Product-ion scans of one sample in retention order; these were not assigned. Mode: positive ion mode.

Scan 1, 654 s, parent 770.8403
m/z | Int.
---: | ---:
90.9763 | 7.8
158.9648 | 18.4
226.9539 | 100.0
227.9555 | 5.9
294.9428 | 8.2
362.9271 | 10.9
430.9149 | 25.9
498.9020 | 22.2
566.8876 | 18.9
634.8832 | 8.5
725.5054 | 16.6
725.8375 | 16.5
726.1765 | 6.2
726.8438 | 7.6
727.1651 | 5.6
744.4966 | 12.9
744.8363 | 10.0
745.1686 | 10.3
767.5091 | 7.0
768.1954 | 7.8
768.8500 | 5.5
769.1934 | 16.7

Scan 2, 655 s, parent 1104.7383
m/z | Int.
---: | ---:
87.0354 | 6.6
158.9630 | 18.1
226.9513 | 100.0
312.1936 | 7.0
352.8956 | 7.5
362.9237 | 34.1
420.8839 | 8.1
422.8909 | 9.3
430.9154 | 28.2
495.1891 | 7.0
498.8960 | 29.1
624.8653 | 7.0
634.8718 | 11.2
655.0054 | 6.8
702.8691 | 7.7
838.8495 | 8.1
927.8837 | 7.0
1076.7546 | 27.1
1077.2617 | 14.8
1077.7482 | 13.7
1081.7456 | 12.6
1104.7299 | 42.3

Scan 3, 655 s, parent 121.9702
m/z | Int.
---: | ---:
98.9490 | 4.6
121.9665 | 100.0

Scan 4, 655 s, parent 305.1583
m/z | Int.
---: | ---:
91.0541 | 4.5
159.0536 | 2.4
187.1056 | 3.1
213.2438 | 1.9
247.0524 | 2.1
285.2751 | 2.4
303.1301 | 3.3
303.1728 | 5.0
305.1589 | 100.0

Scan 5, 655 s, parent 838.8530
m/z | Int.
---: | ---:
90.9755 | 3.5
158.9656 | 21.4
200.9534 | 4.0
226.9509 | 100.0
294.9394 | 16.2
362.9284 | 38.6
430.8454 | 3.5
430.9149 | 26.5
498.9044 | 4.8
566.8879 | 26.1
570.8726 | 4.3
634.8787 | 10.4
702.8658 | 13.5
703.8726 | 4.3
725.8256 | 5.7
770.8484 | 3.3
808.5536 | 3.9
822.1913 | 3.7
822.5742 | 4.3
822.9647 | 3.3
836.0864 | 3.3
836.9679 | 4.1

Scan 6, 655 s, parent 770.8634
m/z | Int.
---: | ---:
158.9649 | 22.9
162.9976 | 3.8
226.9517 | 100.0
227.9557 | 6.7
298.9746 | 7.0
362.9293 | 17.6
430.9114 | 11.8
498.9048 | 15.9
566.8943 | 12.4
725.5026 | 15.4
725.6069 | 4.9
725.8289 | 17.7
726.1718 | 14.2
726.5065 | 5.3
744.1737 | 6.4
744.4971 | 12.4
744.8372 | 13.6
745.1669 | 10.1
767.5106 | 5.7
767.7869 | 4.3
768.8652 | 4.0
769.1986 | 7.4

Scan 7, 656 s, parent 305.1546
m/z | Int.
---: | ---:
91.0509 | 3.2
212.2340 | 4.0
258.9950 | 2.1
303.1328 | 1.7
305.1566 | 100.0

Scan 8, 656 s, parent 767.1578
m/z | Int.
---: | ---:
90.9612 | 4.7
101.0707 | 13.0
158.9632 | 19.5
226.9512 | 100.0
362.9246 | 22.4
430.9124 | 21.2
498.8991 | 18.2
566.8998 | 6.9
634.8726 | 7.0
725.4924 | 25.4
725.8312 | 19.2
726.1671 | 16.5
744.1666 | 17.8
744.5046 | 26.6
744.8300 | 23.9
745.1748 | 14.9
745.5133 | 9.4
763.5079 | 18.9
763.8342 | 10.7
764.1837 | 12.6
764.5108 | 13.4
765.5037 | 5.1

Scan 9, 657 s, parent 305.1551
m/z | Int.
---: | ---:
80.0497 | 2.0
88.0504 | 4.3
91.0521 | 5.3
147.0171 | 2.2
163.1518 | 2.6
190.1634 | 1.5
191.0463 | 3.1
212.2406 | 5.2
214.2446 | 2.3
238.9000 | 1.9
259.1038 | 2.0
283.0337 | 1.7
303.1026 | 1.9
303.1523 | 2.6
303.2224 | 2.2
305.1575 | 100.0

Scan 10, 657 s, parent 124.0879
m/z | Int.
---: | ---:
83.0596 | 1.9
100.9469 | 1.9
124.0871 | 100.0

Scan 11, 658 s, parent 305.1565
m/z | Int.
---: | ---:
80.0469 | 2.3
91.0544 | 4.9
113.0610 | 2.5
168.9908 | 2.8
170.0281 | 1.7
170.9319 | 2.1
190.0206 | 2.2
207.0903 | 1.5
212.2413 | 4.6
251.9829 | 3.5
303.1360 | 2.8
303.2055 | 1.6
305.1562 | 100.0

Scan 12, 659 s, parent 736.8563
m/z | Int.
---: | ---:
81.0304 | 9.0
90.9760 | 15.6
158.9650 | 32.7
226.9517 | 100.0
257.1435 | 10.0
298.9684 | 11.6
362.9240 | 49.8
396.9221 | 8.3
421.2336 | 9.5
430.9095 | 56.2
496.3462 | 10.2
498.8997 | 22.5
510.9661 | 8.8
566.8878 | 18.2
675.4531 | 10.2
685.4740 | 8.1
733.5020 | 19.0
733.5471 | 9.2
733.9883 | 17.1
734.4993 | 14.2
734.8325 | 18.0
735.1575 | 20.6

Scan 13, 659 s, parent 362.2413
m/z | Int.
---: | ---:
90.9773 | 82.6
158.9635 | 53.6
161.0207 | 4.4
226.9108 | 2.5
226.9510 | 96.3
276.9466 | 2.8
278.0452 | 2.2
292.9126 | 2.2
292.9669 | 2.0
296.2416 | 2.2
315.0892 | 3.6
321.1395 | 2.4
355.2992 | 2.7
360.1799 | 2.2
362.2426 | 100.0

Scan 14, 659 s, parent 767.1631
m/z | Int.
---: | ---:
101.0726 | 15.2
158.9630 | 26.1
218.9156 | 5.7
226.9141 | 5.6
226.9525 | 100.0
294.9432 | 13.5
362.9251 | 24.8
430.9057 | 29.4
498.9063 | 15.6
566.8871 | 10.2
725.4849 | 14.0
725.8402 | 10.4
726.4993 | 7.7
744.1590 | 30.7
744.4922 | 28.6
744.8339 | 26.9
745.1677 | 23.6
745.4972 | 6.9
763.5074 | 5.9
763.8412 | 11.3
764.1783 | 14.3
764.5308 | 9.2

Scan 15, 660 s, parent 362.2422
m/z | Int.
---: | ---:
90.9765 | 47.6
91.9791 | 1.3
99.0421 | 1.2
156.9839 | 1.6
158.9641 | 37.3
159.9761 | 1.8
176.9677 | 1.5
217.0971 | 1.5
226.9519 | 59.1
227.9548 | 2.0
243.1003 | 3.4
244.1149 | 2.1
250.9655 | 1.3
260.2138 | 2.2
260.2806 | 3.2
268.3015 | 1.3
297.9088 | 1.5
360.3629 | 3.0
362.2421 | 100.0

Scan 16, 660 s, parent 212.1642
m/z | Int.
---: | ---:
84.0830 | 3.6
97.1020 | 3.1
130.0875 | 100.0
152.0840 | 3.1
153.1631 | 4.3
170.1941 | 2.7
212.1660 | 59.1

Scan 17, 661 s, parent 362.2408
m/z | Int.
---: | ---:
90.9769 | 20.6
91.0558 | 0.9
91.9801 | 0.8
158.9629 | 27.3
186.0914 | 0.9
226.9109 | 1.2
226.9513 | 36.8
227.9487 | 1.1
231.0612 | 1.2
294.9437 | 1.1
295.1342 | 1.6
362.2418 | 100.0

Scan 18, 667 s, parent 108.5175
m/z | Int.
---: | ---:
81.9385 | 13.9
87.0048 | 62.4
88.9549 | 13.4
93.0097 | 14.9
96.0107 | 100.0
97.0099 | 17.3
98.0136 | 13.4
99.0104 | 15.8
99.9464 | 11.9
100.9441 | 7.9
105.0137 | 19.3

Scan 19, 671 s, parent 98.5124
m/z | Int.
---: | ---:
74.9477 | 3.1
78.0003 | 14.5
83.9976 | 4.4
87.0048 | 82.5
88.0045 | 12.5
90.9479 | 12.6
95.0127 | 4.2
96.0094 | 100.0
97.0096 | 28.2

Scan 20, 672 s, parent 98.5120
m/z | Int.
---: | ---:
74.9514 | 2.9
78.0013 | 7.6
82.0157 | 3.1
85.0020 | 3.8
87.0050 | 100.0
87.0714 | 2.8
87.0898 | 3.3
89.9634 | 2.8
90.9480 | 10.8
95.0082 | 6.5
95.9890 | 4.1
96.0093 | 87.3
96.1096 | 2.8
97.0092 | 5.8

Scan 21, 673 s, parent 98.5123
m/z | Int.
---: | ---:
78.0007 | 11.1
86.0071 | 8.1
87.0049 | 100.0
89.0081 | 2.9
89.9540 | 2.2
90.9476 | 11.5
95.0115 | 4.7
95.0738 | 4.1
95.9507 | 2.5
96.0098 | 62.9
96.0415 | 3.1
97.0064 | 11.7

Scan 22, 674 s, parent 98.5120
m/z | Int.
---: | ---:
85.9800 | 2.1
86.0069 | 3.5
87.0042 | 100.0
87.1208 | 2.1
88.0025 | 2.2
88.9515 | 5.5
90.9485 | 11.1
96.0091 | 58.5
97.0113 | 17.8

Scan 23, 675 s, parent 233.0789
m/z | Int.
---: | ---:
84.9601 | 7.1
102.9679 | 7.9
109.9262 | 3.7
160.9942 | 6.7
162.8995 | 10.4
178.9890 | 4.4
188.9248 | 11.4
193.9308 | 8.1
197.8869 | 4.4
199.0888 | 5.6
205.9423 | 5.0
209.9507 | 10.0
210.9203 | 6.0
211.9407 | 35.4
227.9536 | 3.7
229.9479 | 7.3
233.0804 | 100.0

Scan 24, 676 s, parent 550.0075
m/z | Int.
---: | ---:
95.0093 | 11.0
113.9620 | 10.3
115.9577 | 16.9
133.9682 | 24.3
133.9976 | 10.6
135.9706 | 12.3
233.0757 | 10.0
286.9341 | 10.6
337.1025 | 45.2
340.9278 | 13.3
401.2159 | 10.0
445.3264 | 11.0
457.7238 | 11.3
461.7422 | 11.3
470.9821 | 32.6
484.2810 | 11.3
484.7782 | 10.6
513.4573 | 10.6
526.4977 | 11.3
526.9904 | 100.0
527.4969 | 38.5
528.4841 | 13.3

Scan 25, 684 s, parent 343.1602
m/z | Int.
---: | ---:
105.0335 | 44.2
109.1015 | 4.8
150.0629 | 4.2
163.0734 | 100.0
164.0815 | 11.4
171.0057 | 4.6
178.9924 | 4.0
181.0387 | 5.3
208.8296 | 3.6
221.9790 | 6.9
259.9198 | 7.0
272.8869 | 4.8
283.0235 | 8.6
288.8237 | 3.6
295.8831 | 4.2
298.8802 | 4.0
301.8132 | 4.0
318.8471 | 3.8
328.3623 | 4.2
330.8322 | 4.2
333.9210 | 5.1
338.8533 | 4.2

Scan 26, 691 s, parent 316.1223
m/z | Int.
---: | ---:
105.0346 | 17.0
149.0587 | 100.0
150.0628 | 16.1
151.0679 | 2.0
285.8974 | 2.1

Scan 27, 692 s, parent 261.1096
m/z | Int.
---: | ---:
83.0862 | 8.6
84.9654 | 8.6
123.0822 | 8.9
146.0028 | 8.6
146.0791 | 9.5
163.0724 | 6.8
191.0488 | 6.4
214.9233 | 5.5
220.9865 | 7.7
224.8341 | 8.0
226.9499 | 6.4
237.0051 | 7.4
241.9166 | 7.1
253.8935 | 7.1
256.8961 | 11.0
261.1114 | 100.0

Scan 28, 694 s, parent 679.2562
m/z | Int.
---: | ---:
105.0325 | 6.6
163.0762 | 10.3
312.0292 | 5.3
337.0633 | 11.6
337.1067 | 87.8
338.1111 | 11.9
344.8256 | 5.0
363.9901 | 5.3
364.8746 | 8.4
365.1350 | 100.0
366.1409 | 34.6
367.1427 | 11.6
410.2022 | 9.2
417.2342 | 6.6
462.8786 | 6.6
531.2075 | 6.6
538.7797 | 5.3
568.7548 | 6.1
586.6347 | 5.3
620.8030 | 5.8
649.2587 | 7.7
660.7982 | 7.1

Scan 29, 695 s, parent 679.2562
m/z | Int.
---: | ---:
83.0136 | 8.7
220.9884 | 8.0
312.8992 | 7.6
318.8126 | 9.0
327.9926 | 7.6
337.1078 | 62.5
337.8702 | 7.6
338.1158 | 9.0
365.1361 | 100.0
366.1451 | 12.8
370.3251 | 8.3
387.7180 | 12.2
405.0315 | 6.6
414.8260 | 9.0
444.7438 | 7.3
445.8537 | 9.0
549.3624 | 8.3
555.8336 | 12.8
556.7303 | 9.0
560.5903 | 11.5
596.9058 | 7.3
636.6691 | 7.6

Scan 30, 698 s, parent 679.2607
m/z | Int.
---: | ---:
163.0681 | 6.3
310.2393 | 7.9
331.2176 | 5.1
337.0692 | 12.1
337.1031 | 60.5
338.1023 | 10.3
345.9011 | 5.5
365.1341 | 100.0
365.7489 | 5.5
366.0981 | 7.1
366.1414 | 16.8
367.1458 | 7.7
450.2809 | 4.5
480.1130 | 4.9
540.1141 | 5.3
549.5146 | 4.9
586.9266 | 5.1
598.8907 | 6.3
633.5829 | 4.9
647.5380 | 4.9
653.9853 | 6.5
664.9334 | 5.1

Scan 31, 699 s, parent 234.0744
m/z | Int.
---: | ---:
112.9086 | 14.7
120.0435 | 24.3
170.9141 | 22.8
171.0085 | 22.8
172.9392 | 18.4
180.9124 | 12.5
186.9268 | 15.4
192.9272 | 13.2
193.9307 | 12.5
208.9434 | 18.4
211.9417 | 100.0
215.0368 | 12.5
217.1080 | 16.2
230.8714 | 16.2

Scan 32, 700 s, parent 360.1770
m/z | Int.
---: | ---:
93.0623 | 8.1
105.0324 | 21.3
135.9537 | 7.0
163.0773 | 100.0
164.0810 | 28.8
207.0327 | 7.0
214.0913 | 8.6
215.0225 | 6.5
223.0962 | 4.3
226.8717 | 4.9
261.1104 | 5.7
296.8553 | 5.1
312.7796 | 4.9
325.9053 | 6.2
332.8898 | 5.4
340.3219 | 6.7

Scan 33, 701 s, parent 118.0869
m/z | Int.
---: | ---:
94.0125 | 8.8
114.0203 | 11.0
118.0878 | 100.0

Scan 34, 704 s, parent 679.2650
m/z | Int.
---: | ---:
138.0480 | 6.3
191.9229 | 10.7
307.8524 | 5.8
337.1042 | 72.6
338.1092 | 15.1
339.1115 | 9.7
365.0842 | 8.0
365.1341 | 100.0
366.1394 | 19.7
367.1344 | 8.5
373.0372 | 7.0
411.8589 | 6.3
431.2533 | 6.6
536.0020 | 5.8
560.1958 | 8.0
596.9833 | 7.3
617.2328 | 6.1
617.6262 | 6.3
626.9557 | 7.5
637.3360 | 6.3
648.7296 | 6.8
652.4352 | 5.8

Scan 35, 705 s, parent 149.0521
m/z | Int.
---: | ---:
105.0340 | 100.0
106.8911 | 6.6
107.0445 | 7.2
121.8603 | 13.8
131.9279 | 5.5
132.0047 | 7.5
132.0833 | 5.5
134.1015 | 11.8
135.1044 | 34.5
140.9536 | 4.9
144.9788 | 4.9

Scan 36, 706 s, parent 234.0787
m/z | Int.
---: | ---:
139.0725 | 20.2
146.9651 | 25.5
169.9436 | 19.3
170.9124 | 81.6
173.0819 | 29.8
177.0092 | 17.5
188.9272 | 27.2
190.9583 | 26.3
193.9307 | 37.7
193.9591 | 14.9
194.9478 | 35.1
207.0553 | 28.1
211.9406 | 66.7
211.9831 | 17.5
229.9226 | 21.9
234.0818 | 100.0

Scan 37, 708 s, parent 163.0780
m/z | Int.
---: | ---:
105.0340 | 100.0
117.9565 | 7.3
119.9754 | 6.9
149.1153 | 10.0
152.9909 | 11.4
156.9762 | 6.2
163.0745 | 91.4

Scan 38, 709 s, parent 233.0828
m/z | Int.
---: | ---:
140.9467 | 25.6
209.0216 | 22.2
209.0611 | 100.0
210.0992 | 19.7
214.9355 | 23.1
215.0184 | 14.5
217.0418 | 13.7
217.1655 | 14.5

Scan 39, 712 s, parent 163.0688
m/z | Int.
---: | ---:
87.0445 | 10.2
105.0340 | 100.0
113.9607 | 11.9
116.9695 | 16.2
139.9855 | 14.9

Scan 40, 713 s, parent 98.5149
m/z | Int.
---: | ---:
77.9981 | 10.8
87.0065 | 14.8
88.0238 | 9.4
89.0036 | 7.4
90.9467 | 5.4
96.0089 | 100.0
97.0090 | 7.4

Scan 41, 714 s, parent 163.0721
m/z | Int.
---: | ---:
85.0507 | 5.9
95.0490 | 8.9
104.9924 | 9.2
105.0340 | 26.7
116.9658 | 5.6
117.9763 | 6.4
123.1151 | 7.5
135.0443 | 6.1
135.1658 | 7.5
139.9849 | 8.6
163.0750 | 100.0

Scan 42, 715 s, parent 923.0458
m/z | Int.
---: | ---:
175.9878 | 10.6
245.9379 | 18.5
247.9326 | 21.0
248.9154 | 11.6
250.9129 | 9.0
299.9277 | 8.4
321.9297 | 33.2
339.9413 | 11.9
341.9347 | 7.0
342.9232 | 10.8
433.9460 | 7.8
451.9585 | 7.6
453.9456 | 26.7
545.9473 | 14.1
565.9634 | 27.4
566.9733 | 7.2
657.9758 | 13.7
675.9839 | 8.9
677.9790 | 72.8
678.9929 | 6.9
789.9904 | 100.0
791.0040 | 6.8

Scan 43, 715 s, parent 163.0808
m/z | Int.
---: | ---:
80.9450 | 8.2
101.9607 | 8.2
102.9691 | 10.0
105.0335 | 100.0
116.9704 | 19.9
118.9664 | 11.0
120.9343 | 6.4
121.9556 | 12.1
140.0279 | 17.8
152.9974 | 10.3

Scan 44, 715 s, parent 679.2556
m/z | Int.
---: | ---:
215.0186 | 6.2
278.8454 | 8.1
337.1029 | 37.5
338.1156 | 26.2
365.0729 | 7.2
365.1009 | 10.6
365.1393 | 100.0
365.2039 | 6.2
366.1400 | 47.2
367.1398 | 13.1
452.0460 | 6.9
459.7548 | 8.4
494.7347 | 10.3
497.7698 | 7.5
556.7838 | 8.8
575.4347 | 10.6
584.4196 | 7.2
589.5761 | 7.8
592.8799 | 14.7
596.2445 | 8.1
602.8477 | 8.4
671.9406 | 7.2

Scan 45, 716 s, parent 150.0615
m/z | Int.
---: | ---:
88.0119 | 11.2
90.9038 | 9.3
95.0486 | 14.0
99.0056 | 17.3
105.0349 | 72.0
122.0172 | 21.0
131.9994 | 12.6
134.0952 | 16.4
135.1046 | 49.5
136.1026 | 15.0
140.0447 | 15.9
150.0621 | 100.0

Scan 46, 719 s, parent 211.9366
m/z | Int.
---: | ---:
83.0468 | 2.9
101.0603 | 4.2
105.0334 | 46.9
133.0848 | 2.6
139.9860 | 3.2
141.1150 | 6.1
149.0606 | 100.0
150.0632 | 13.4
170.9130 | 2.7
175.9157 | 3.1
194.9284 | 4.5
195.1207 | 4.7
197.0830 | 7.9
198.9743 | 3.7
207.0211 | 3.4
209.0624 | 3.9

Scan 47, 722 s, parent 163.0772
m/z | Int.
---: | ---:
104.9579 | 6.0
105.0345 | 100.0
117.9820 | 10.9
118.9421 | 6.9
129.0060 | 8.3
131.9935 | 6.9
135.9878 | 6.6
150.9799 | 15.4
163.0769 | 98.3

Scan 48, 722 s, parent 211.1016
m/z | Int.
---: | ---:
104.9835 | 6.7
105.0336 | 44.9
106.0371 | 7.7
114.9724 | 3.9
125.9860 | 3.2
149.0591 | 100.0
150.0638 | 12.2
163.0153 | 3.2
163.9483 | 8.4
168.9434 | 5.2
175.0904 | 3.9
186.9554 | 8.1
188.9241 | 5.1
189.9626 | 4.7

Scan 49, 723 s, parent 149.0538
m/z | Int.
---: | ---:
95.0460 | 9.8
105.0331 | 100.0
106.0355 | 27.3
119.0868 | 10.3
122.0188 | 10.3
135.1046 | 36.7

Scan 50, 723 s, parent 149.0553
m/z | Int.
---: | ---:
99.0018 | 6.2
105.0346 | 100.0
108.9870 | 5.4
120.9855 | 7.5
126.0249 | 8.8
128.0107 | 5.9
130.0090 | 11.6
131.9227 | 5.4
132.0032 | 9.3
134.0989 | 5.2
140.0352 | 4.6

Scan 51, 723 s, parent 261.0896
m/z | Int.
---: | ---:
85.0268 | 58.9
128.1457 | 50.0
174.0062 | 73.5
179.0046 | 55.9
210.0691 | 94.1
211.0129 | 58.9
236.9158 | 82.4
251.0095 | 100.0
256.9371 | 67.7

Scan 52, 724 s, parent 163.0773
m/z | Int.
---: | ---:
105.0337 | 59.8
116.9663 | 6.5
117.0550 | 8.0
117.9792 | 16.5
135.9909 | 9.0
140.9871 | 4.0
141.0031 | 6.8
145.0928 | 5.5
163.0742 | 100.0

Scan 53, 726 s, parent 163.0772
m/z | Int.
---: | ---:
105.0331 | 46.1
113.9601 | 5.0
116.9698 | 6.8
117.9626 | 5.2
117.9775 | 7.3
119.9743 | 6.0
129.9707 | 5.5
143.9520 | 5.8
163.0745 | 100.0

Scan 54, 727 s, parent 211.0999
m/z | Int.
---: | ---:
77.0408 | 6.9
84.9591 | 5.0
89.0593 | 4.8
105.0106 | 4.6
105.0346 | 28.2
106.9438 | 3.8
130.0842 | 4.6
149.0601 | 100.0
150.0613 | 15.2
150.9342 | 3.8
162.0058 | 7.0
164.9272 | 5.7
168.9139 | 5.5
170.9112 | 4.2
184.9846 | 3.8
194.1221 | 3.0
195.1044 | 5.7
206.9890 | 5.1
209.1590 | 4.4

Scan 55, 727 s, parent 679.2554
m/z | Int.
---: | ---:
156.1341 | 3.8
212.9859 | 4.6
293.9355 | 4.1
337.1030 | 58.0
338.1058 | 16.0
359.2599 | 4.9
364.9523 | 3.3
365.1374 | 100.0
366.0150 | 3.0
366.1401 | 24.2
367.1444 | 3.5
424.7093 | 3.3
482.7097 | 3.9
486.9784 | 3.3
497.7393 | 3.5
501.0112 | 3.5
518.7364 | 3.9
543.1546 | 3.9
568.7900 | 3.9
610.3396 | 4.3
650.8642 | 3.2
658.7519 | 3.2

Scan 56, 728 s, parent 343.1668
m/z | Int.
---: | ---:
105.0339 | 30.6
106.0382 | 4.0
150.1006 | 3.5
163.0479 | 11.0
163.0767 | 100.0
164.0806 | 10.1
266.8944 | 6.6
272.8156 | 7.7
276.8870 | 5.1
283.2521 | 4.4
288.8246 | 5.3
301.0908 | 4.6
317.8799 | 8.4

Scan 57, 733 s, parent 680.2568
m/z | Int.
---: | ---:
243.1020 | 4.0
290.8818 | 4.0
305.0365 | 4.7
337.0663 | 3.1
337.1034 | 45.2
338.1064 | 6.7
339.1082 | 3.0
340.8149 | 3.3
365.0133 | 6.7
365.1365 | 100.0
366.1388 | 13.3
417.5007 | 3.1
426.7882 | 3.4
470.6912 | 3.4
532.8942 | 3.1
538.4260 | 3.8
565.3511 | 3.0
573.3070 | 5.2
573.8082 | 4.7
599.9545 | 4.0
610.6077 | 3.7
630.5551 | 3.1

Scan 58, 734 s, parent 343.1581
m/z | Int.
---: | ---:
92.0570 | 5.5
105.0312 | 26.7
106.0386 | 4.9
149.0641 | 5.5
159.1172 | 4.3
163.0753 | 100.0
164.0782 | 34.3
192.8961 | 6.0
195.0663 | 4.7
224.1328 | 4.3
231.1029 | 5.1
236.9919 | 3.6
270.8218 | 5.5
279.9050 | 9.2
283.0290 | 6.6
298.8644 | 5.5
300.8929 | 3.4
313.1817 | 5.5
317.1940 | 5.1
326.0081 | 4.3
333.1497 | 3.6

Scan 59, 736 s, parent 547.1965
m/z | Int.
---: | ---:
113.9616 | 3.9
133.9690 | 4.5
151.9790 | 4.7
233.0743 | 7.4
286.0012 | 4.3
316.0221 | 7.2
337.1049 | 100.0
338.1086 | 30.0
339.1174 | 12.9
352.9892 | 4.3
399.0857 | 5.0
402.7221 | 5.9
410.7296 | 4.7
414.1635 | 4.5
430.8239 | 4.5
453.4262 | 7.7
479.1033 | 7.2
479.3257 | 4.1
500.8640 | 4.5
526.9876 | 4.1
529.9092 | 5.4
536.2654 | 5.4

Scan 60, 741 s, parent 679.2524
m/z | Int.
---: | ---:
95.0507 | 4.3
186.0314 | 5.1
258.0371 | 7.7
258.8140 | 3.8
301.1571 | 4.2
337.1021 | 43.2
338.1072 | 17.4
339.1089 | 4.0
362.2439 | 3.8
365.1339 | 100.0
366.1372 | 15.3
367.1427 | 6.2
368.1538 | 6.2
385.7882 | 3.8
415.1644 | 5.7
422.7296 | 6.0
476.6884 | 4.7
565.9847 | 6.2
578.4297 | 5.9
614.8798 | 4.3
629.4379 | 5.1
635.5187 | 4.0

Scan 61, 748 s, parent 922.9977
m/z | Int.
---: | ---:
229.9173 | 9.0
246.9203 | 9.3
247.9326 | 30.2
248.9145 | 7.9
250.9134 | 8.8
256.9670 | 9.1
319.9377 | 15.1
321.9286 | 19.9
339.9393 | 7.4
431.9510 | 9.2
433.9404 | 20.8
453.9486 | 16.4
545.9506 | 12.1
565.9673 | 29.0
657.9705 | 8.0
675.9858 | 13.4
677.9815 | 56.4
678.9757 | 17.0
789.9924 | 100.0
791.0005 | 20.8
807.9962 | 9.1
921.3087 | 7.7

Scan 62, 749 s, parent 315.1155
m/z | Int.
---: | ---:
105.0321 | 13.7
149.0593 | 100.0
150.0638 | 11.8

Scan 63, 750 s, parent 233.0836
m/z | Int.
---: | ---:
97.0994 | 16.4
105.0375 | 100.0
151.9389 | 13.8
154.9419 | 14.5
167.9517 | 12.5
181.1067 | 13.8
188.9279 | 21.7
193.0538 | 13.2
205.0367 | 15.8
208.0993 | 27.6
208.9582 | 21.7
215.0240 | 14.5

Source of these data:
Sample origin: Homo sapiens
Acquired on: maXis
Sample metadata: material: feces
Dataset: Danone fermentation study
Keywords: fecal, fermentation, fermented foods
